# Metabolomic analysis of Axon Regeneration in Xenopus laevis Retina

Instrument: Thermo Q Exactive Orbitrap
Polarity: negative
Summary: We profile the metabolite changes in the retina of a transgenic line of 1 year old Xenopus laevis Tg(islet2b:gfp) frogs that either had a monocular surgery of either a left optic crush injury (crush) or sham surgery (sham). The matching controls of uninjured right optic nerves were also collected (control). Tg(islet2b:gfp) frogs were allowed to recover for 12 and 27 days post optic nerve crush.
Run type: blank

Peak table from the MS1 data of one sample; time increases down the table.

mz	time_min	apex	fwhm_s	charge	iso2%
138.859	3.52	9.7e5	23	-	-
286.974	3.52	2.2e5	63	1	-
317.927	3.52	1.9e5	63	-	-
288.936	3.52	1.3e5	53	-	-
158.981	3.52	1.2e5	48	-	-
155.876	3.52	1.1e5	10	-	-
90.994	3.61	7.1e5	13	-	-
91.002	3.65	5.4e8	10	1	-
80.973	3.65	2.4e6	61	-	-
197.807	3.65	2.1e6	23	-	-
187.860	3.69	1.1e6	48	-	-
189.857	3.69	6.9e5	38	-	-
83.024	3.69	3.7e5	13	-	-
188.860	3.69	2.2e5	112	-	-
91.997	3.69	2.1e5	157	-	-
91.002	3.74	4.8e8	15	1	-
132.867	3.74	2.4e7	25	-	-
134.864	3.74	1.0e7	20	-	-
218.093	3.74	3.8e6	18	-	-
190.928	3.74	2.2e6	104	-	-
186.103	3.74	1.3e6	23	-	-
203.946	3.74	9.6e5	86	-	-
140.985	3.74	2.8e5	81	-	-
164.835	3.78	1.5e6	15	-	-
91.011	3.78	5.9e5	25	-	-
91.026	3.78	4.9e5	10	-	-
204.943	3.78	2.6e5	58	-	-
91.052	3.78	1.1e5	25	-	-
91.002	3.82	5.0e8	13	1	1
189.857	3.82	6.5e5	15	-	-
91.002	3.86	5.0e8	23	1	1
186.863	3.86	2.8e5	160	-	-
172.093	3.86	1.4e5	23	-	-
144.998	3.86	1.0e5	76	-	-
134.864	3.91	1.6e7	10	-	-
82.971	3.91	9.4e5	28	-	-
90.993	3.91	7.1e5	23	-	-
162.981	3.91	4.3e5	25	-	-
91.009	3.91	3.0e5	23	-	-
115.039	3.91	1.3e5	86	-	-
155.876	3.91	1.1e5	20	-	-
91.025	3.95	8.4e5	15	-	-
103.014	3.95	7.7e5	51	-	-
90.979	3.95	4.5e5	18	-	-
91.072	3.95	1.2e5	63	-	-
162.839	3.95	1.1e5	23	-	-
91.002	3.99	4.7e8	10	1	-
132.867	3.99	2.9e7	13	-	-
134.864	3.99	2.1e7	8	-	-
112.984	3.99	1.1e7	20	-	-
218.093	3.99	3.7e6	43	-	-
174.955	3.99	2.6e6	91	-	-
160.975	3.99	2.3e6	10	-	-
138.859	3.99	1.3e6	25	-	-
172.084	3.99	4.6e5	10	-	-
156.056	3.99	2.0e5	8	-	-
159.956	3.99	1.7e5	76	-	-
173.997	3.99	1.1e5	15	-	-
131.070	4.03	1.0e5	109	-	-
90.979	4.07	9.0e5	10	-	-
91.011	4.07	6.8e5	15	-	-
172.867	4.07	1.3e5	58	-	-
170.870	4.12	2.1e5	46	-	-
91.002	4.16	4.9e8	10	1	-
112.984	4.20	1.1e7	10	-	-
159.868	4.20	1.4e6	25	-	-
138.859	4.20	8.5e5	28	-	-
189.857	4.20	4.7e5	33	-	-
172.091	4.20	3.2e5	48	-	-
90.990	4.20	2.8e5	13	-	-
91.014	4.20	2.4e5	23	-	-
135.970	4.20	2.3e5	20	-	-
169.873	4.20	1.7e5	127	-	-
168.835	4.20	1.4e5	38	-	-
171.870	4.20	1.1e5	71	-	-
90.952	4.20	9.5e4	18	-	-
91.002	4.24	4.8e8	10	1	1
160.975	4.24	1.4e6	20	-	-
186.103	4.24	1.0e6	36	-	-
125.899	4.24	3.1e5	43	-	-
146.907	4.24	2.8e5	20	-	-
188.971	4.24	2.1e5	84	-	-
148.905	4.24	1.2e5	25	-	-
172.829	4.24	1.2e5	30	-	-
82.953	4.29	1.3e6	71	-	-
256.049	4.29	1.3e6	20	1	31
123.901	4.29	7.6e5	30	-	-
84.950	4.29	4.8e5	107	-	-
162.981	4.29	4.0e5	43	-	-
84.008	4.29	3.8e5	53	-	-
172.084	4.29	2.8e5	23	-	-
170.832	4.29	2.1e5	33	-	-
106.021	4.29	1.9e5	125	-	-
96.959	4.29	1.5e5	76	-	-
156.056	4.29	1.2e5	33	-	-
127.896	4.29	1.2e5	43	-	-
112.984	4.33	1.0e7	18	-	-
91.026	4.33	6.5e5	25	-	-
167.836	4.33	4.8e5	25	-	-
169.833	4.33	4.0e5	25	-	-
90.978	4.33	2.3e5	13	-	-
171.831	4.33	1.5e5	23	-	-
231.070	4.33	1.4e5	30	-	-
183.847	4.33	1.3e5	38	-	-
171.830	4.33	1.1e5	25	-	-
91.011	4.37	5.7e5	33	-	-
90.994	4.37	5.7e5	13	-	-
159.844	4.37	4.2e5	30	-	-
91.018	4.37	1.5e5	20	-	-
91.053	4.37	1.0e5	23	-	-
91.002	4.41	4.9e8	20	1	-
125.898	4.41	2.5e5	66	-	-
91.025	4.46	7.6e5	13	-	-
90.993	4.46	5.8e5	25	-	-
89.023	4.46	3.9e5	56	-	-
116.927	4.46	2.6e5	33	-	-
91.001	4.50	1.1e7	15	-	-
112.984	4.50	9.4e6	20	-	-
132.867	4.50	7.4e6	18	-	-
158.978	4.50	5.1e6	15	-	-
82.953	4.50	8.3e5	10	-	-
161.841	4.50	8.1e5	56	-	-
159.844	4.50	7.0e5	23	-	-
163.838	4.50	3.5e5	53	-	-
296.746	4.50	9.6e4	58	-	-
208.064	4.54	2.1e6	41	1	29
255.822	4.54	1.9e6	31	-	-
257.819	4.54	1.9e6	31	-	-
205.839	4.54	1.3e6	38	-	-
207.836	4.54	1.3e6	36	-	-
159.868	4.54	8.7e5	13	-	-
91.025	4.54	7.2e5	10	-	-
259.816	4.54	5.7e5	36	-	-
91.011	4.54	5.3e5	30	-	-
209.833	4.54	4.4e5	23	-	-
218.817	4.54	1.4e5	25	-	-
249.941	4.54	1.3e5	56	-	-
253.827	4.54	1.2e5	31	-	-
119.034	4.54	1.1e5	76	-	-
258.819	4.54	1.0e5	36	-	-
105.018	4.58	5.4e6	119	-	-
90.979	4.58	7.4e5	15	-	-
80.974	4.63	2.8e6	23	-	-
193.815	4.63	8.0e5	15	-	-
91.025	4.63	5.5e5	10	-	-
91.011	4.63	4.4e5	20	-	-
162.840	4.63	1.5e5	20	-	-
91.002	4.67	4.5e8	13	1	-
197.807	4.67	1.6e7	43	1	50
195.810	4.67	1.3e7	43	1	1
160.841	4.67	9.6e6	20	-	-
164.835	4.67	2.9e6	33	-	-
201.801	4.67	1.6e6	38	-	-
172.092	4.67	1.5e5	51	-	-
220.814	4.67	1.3e5	36	-	-
162.838	4.71	9.0e6	43	-	-
90.979	4.71	6.9e5	15	-	-
158.978	4.75	2.4e6	8	-	-
91.011	4.75	8.0e5	13	-	-
193.815	4.75	7.4e5	28	-	-
91.026	4.75	3.7e5	18	-	-
159.868	4.75	3.5e5	20	-	-
138.859	4.75	3.5e5	23	-	-
203.798	4.75	1.4e5	33	-	-
164.926	4.75	1.4e5	41	-	-
256.822	4.75	9.8e4	43	-	-
91.002	4.79	3.9e8	10	1	-
112.984	4.79	7.1e6	10	-	-
197.802	4.79	9.4e4	28	-	-
82.971	4.84	1.4e6	51	-	-
91.025	4.84	6.5e5	10	-	-
90.979	4.84	6.3e5	13	-	-
91.006	4.84	3.1e5	25	-	-
90.933	4.84	1.1e5	41	-	-
173.090	4.92	2.1e6	18	-	-
158.978	4.92	1.9e6	15	-	-
90.993	4.92	3.9e5	18	-	-
91.011	4.92	3.1e5	18	-	-
91.013	4.92	1.7e5	36	-	-
91.027	4.92	1.1e5	20	-	-
91.002	4.96	3.0e8	13	1	1
129.055	4.96	2.0e5	13	-	-
90.993	5.01	2.3e5	13	-	-
91.002	5.05	2.7e8	15	1	1
172.091	5.05	1.2e5	31	-	-
160.841	5.09	1.0e7	28	-	-
164.835	5.09	3.1e6	18	-	-
158.846	5.09	6.2e5	48	-	-
159.868	5.09	3.8e5	15	-	-
166.832	5.09	3.6e5	46	-	-
90.979	5.09	3.0e5	15	-	-
219.855	5.09	1.7e5	46	-	-
221.852	5.09	1.5e5	15	-	-
91.008	5.09	1.4e5	13	-	-
91.025	5.09	1.3e5	13	-	-
134.864	5.14	6.0e6	13	-	-
112.984	5.14	5.1e6	13	-	-
92.006	5.30	8.6e5	10	-	-
187.860	5.30	1.7e5	10	-	-
112.984	5.34	3.0e6	10	-	-
92.006	5.34	1.6e6	10	-	-
218.093	5.34	7.0e5	22	1	-
123.901	5.34	7.0e5	10	-	-
190.928	5.34	3.8e5	19	-	-
112.984	5.38	3.4e6	34	-	-
160.841	5.42	1.1e7	12	-	-
162.838	5.42	1.1e7	15	-	-
132.867	5.42	1.0e7	15	-	-
155.873	5.42	3.4e6	15	-	-
223.798	5.42	1.2e6	10	-	-
221.800	5.42	8.6e5	10	-	-
158.846	5.42	7.0e5	15	-	-
225.796	5.42	5.0e5	10	-	-
187.860	5.42	4.3e5	10	-	-
166.832	5.42	3.5e5	10	-	-
189.857	5.42	2.9e5	15	-	-
183.848	5.42	1.2e5	15	-	-
227.793	5.42	1.0e5	10	-	-
93.007	5.50	1.5e5	17	-	-
164.835	5.53	1.1e6	7	-	-
82.953	5.53	2.0e5	20	-	-
134.864	5.58	1.3e7	22	-	-
132.867	5.58	1.2e7	10	-	-
155.873	5.58	6.0e6	7	1	71
112.984	5.58	4.6e6	12	-	-
136.862	5.58	4.4e6	10	-	-
123.901	5.58	1.6e6	8	1	39
173.090	5.58	1.3e6	10	-	-
159.868	5.58	7.9e5	10	-	-
138.859	5.58	5.4e5	10	-	-
178.880	5.58	4.7e5	22	1	44
127.896	5.58	2.3e5	10	-	-
146.907	5.58	2.2e5	14	-	-
170.870	5.58	1.7e5	22	-	-
102.956	5.58	1.5e5	22	-	-
172.867	5.58	1.1e5	22	-	-
123.901	5.66	6.2e5	10	1	102
91.002	5.74	1.2e7	15	-	-
134.864	5.80	1.0e7	7	-	-
132.867	5.80	9.2e6	7	-	-
155.873	5.80	4.4e6	10	-	-
112.984	5.80	3.0e6	12	-	-
123.901	5.80	1.2e6	10	-	-
180.972	5.80	2.7e5	22	1	-
189.931	5.80	1.6e5	17	-	-
248.960	5.80	9.5e4	22	-	-
155.873	5.99	1.7e6	5	-	-
159.868	5.99	2.3e5	7	-	-
91.002	6.02	3.7e6	5	-	-
80.974	6.02	1.1e5	44	-	-
91.002	6.05	3.6e6	26	1	-
123.901	6.05	4.9e5	11	-	-
218.093	6.05	1.5e5	28	-	-
82.953	6.05	1.1e5	11	-	-
155.873	6.09	2.1e6	22	-	-
136.862	6.09	2.1e6	14	-	-
157.871	6.09	1.6e6	9	1	1
134.864	6.23	6.2e6	23	-	-
136.862	6.23	2.1e6	10	-	-
157.871	6.23	1.3e6	8	1	-
223.798	6.23	4.5e5	46	1	-
82.953	6.26	1.2e5	14	-	-
132.867	6.46	3.9e6	18	-	-
136.862	6.46	1.5e6	12	-	-
155.873	6.46	1.2e6	14	-	-
112.984	6.46	7.1e5	36	-	-
155.873	6.60	1.0e6	9	-	-
91.002	6.60	9.2e5	10	-	-
160.841	6.60	3.5e5	18	-	-
164.835	6.60	1.0e5	11	-	-
134.864	6.63	3.8e6	14	-	-
132.867	6.63	3.6e6	14	-	-
162.838	6.63	3.4e5	12	-	-
221.800	6.63	2.8e5	34	-	-
136.862	6.73	5.8e5	8	-	-
134.864	6.80	3.1e6	15	-	-
155.873	6.80	8.1e5	16	-	-
91.002	6.80	5.2e5	10	-	-
160.841	6.80	3.8e5	8	-	-
164.835	6.80	1.2e5	14	-	-
123.901	6.82	1.6e5	21	-	-
91.002	6.89	7.4e5	8	-	-
132.867	6.92	2.9e6	15	-	-
160.841	6.92	2.8e5	8	-	-
162.838	6.92	2.6e5	9	-	-
221.800	6.92	1.9e5	13	-	-
157.871	6.92	1.6e5	9	1	-
134.864	6.95	2.0e6	11	-	-
91.002	6.95	5.9e5	12	-	-
91.002	7.05	2.5e5	15	-	-
136.861	7.08	2.1e5	8	-	-
134.864	7.16	9.7e5	12	-	-
136.862	7.16	2.6e5	24	-	-
134.864	7.49	1.7e5	10	-	-
112.984	7.59	1.6e5	14	-	-
162.838	7.59	1.4e5	11	-	-
132.867	7.64	2.6e5	8	-	-
134.864	7.70	1.6e5	17	-	-
155.873	7.70	1.1e5	16	-	-
112.984	7.75	1.0e5	9	-	-
134.864	7.75	9.9e4	20	-	-
112.984	7.88	1.9e5	11	-	-
91.002	7.88	1.9e5	5	-	-
91.002	8.01	2.9e5	6	1	1
91.002	8.06	3.3e5	11	1	1
160.841	8.06	1.8e5	6	-	-
91.002	8.09	3.5e5	5	1	1
162.838	8.37	1.2e5	8	-	-
91.002	8.42	2.4e5	13	-	-
112.984	8.47	1.3e5	8	-	-
160.841	8.50	1.3e5	16	1	78
91.002	8.55	3.8e5	6	1	1
132.867	8.76	1.3e5	22	-	-
112.984	8.94	1.2e5	31	-	-
112.984	9.02	1.3e5	13	1	-
160.841	9.02	1.2e5	11	-	-
132.867	9.31	1.3e5	42	-	-
91.002	9.38	2.1e5	6	1	-
112.984	9.51	1.5e5	6	-	-
160.841	9.51	1.3e5	6	-	-
162.838	9.51	1.2e5	6	-	-
91.002	9.62	1.8e5	5	-	-
91.002	9.70	2.1e5	6	-	-
132.867	9.80	1.3e5	39	-	-
91.002	10.06	3.6e5	11	1	1
91.002	10.08	2.5e5	8	1	1
112.984	10.18	1.3e5	6	-	-
132.867	11.22	1.4e5	19	-	-
112.984	11.22	9.6e4	6	1	-
91.002	11.35	1.4e5	6	1	-
155.873	11.53	1.2e5	9	-	-
112.984	11.61	1.0e5	11	-	-
162.838	11.63	2.7e5	16	-	-
132.867	11.63	1.9e5	17	-	-
178.880	11.63	1.1e5	30	1	44
134.864	11.63	1.1e5	14	-	-
160.841	11.69	2.3e5	20	-	-
91.002	11.69	1.8e5	5	-	-
91.002	11.84	2.3e5	15	-	-
112.984	11.90	1.5e5	16	-	-
162.838	11.92	3.3e5	6	1	34
155.873	11.92	2.2e5	26	-	-
134.864	11.92	1.5e5	21	-	-
132.867	11.95	2.4e5	21	-	-
160.841	11.98	3.4e5	15	-	-
82.953	11.98	1.4e5	11	-	-
197.807	12.12	2.9e5	20	1	48
172.087	12.12	2.9e5	27	1	1
195.810	12.12	2.3e5	20	1	-
155.873	12.12	1.5e5	15	-	-
134.864	12.14	1.2e5	27	-	-
112.984	12.30	2.4e5	27	-	-
160.841	12.30	1.6e5	9	-	-
105.018	12.30	9.8e4	6	-	-
91.002	12.38	3.2e5	6	1	-
112.984	12.38	2.3e5	14	-	-
112.984	12.46	1.6e5	6	-	-
91.002	12.56	9.5e4	14	-	-
162.838	12.61	2.2e5	8	1	-
112.984	12.64	2.4e5	6	-	-
105.018	12.70	1.2e5	13	1	-
91.002	12.75	4.4e5	6	1	2
160.841	12.75	2.7e5	16	-	-
162.838	12.75	2.7e5	14	-	-
91.002	12.82	4.8e5	5	-	-
160.841	12.96	4.3e5	7	1	96
112.984	12.99	2.8e5	7	1	-
164.835	13.02	1.3e5	16	1	11
105.018	13.02	9.7e4	7	-	-
134.864	13.02	9.7e4	16	-	-
82.953	13.02	9.4e4	7	-	-
160.841	13.12	3.4e5	10	-	-
91.002	13.15	4.6e5	12	-	-
160.841	13.21	2.4e5	8	-	-
91.002	13.28	9.4e4	15	-	-
112.984	13.31	2.3e5	9	-	-
134.864	13.34	1.1e5	15	-	-
164.835	13.41	1.6e5	11	-	-
160.841	13.56	5.8e5	6	-	-
112.984	13.56	3.5e5	27	-	-
132.867	13.56	3.0e5	6	-	-
164.835	13.56	1.8e5	12	1	11
155.873	13.56	1.0e5	11	-	-
160.841	13.64	4.6e5	8	-	-
132.867	13.64	2.3e5	11	-	-
91.002	13.71	4.1e5	12	-	-
160.841	13.85	2.5e5	12	-	-
162.838	13.85	2.4e5	12	-	-
91.002	13.95	5.9e5	15	-	-
155.873	13.98	2.5e5	11	-	-
132.867	14.00	2.9e5	13	-	-
162.838	14.17	7.0e5	7	-	-
155.873	14.17	3.8e5	11	-	-
164.835	14.17	2.2e5	7	-	-
193.815	14.17	1.4e5	18	-	-
162.838	14.22	2.2e5	10	-	-
91.002	14.28	1.9e6	8	-	-
105.018	14.28	1.9e5	16	-	-
134.865	14.37	1.1e5	33	-	-
162.838	14.41	4.2e5	12	-	-
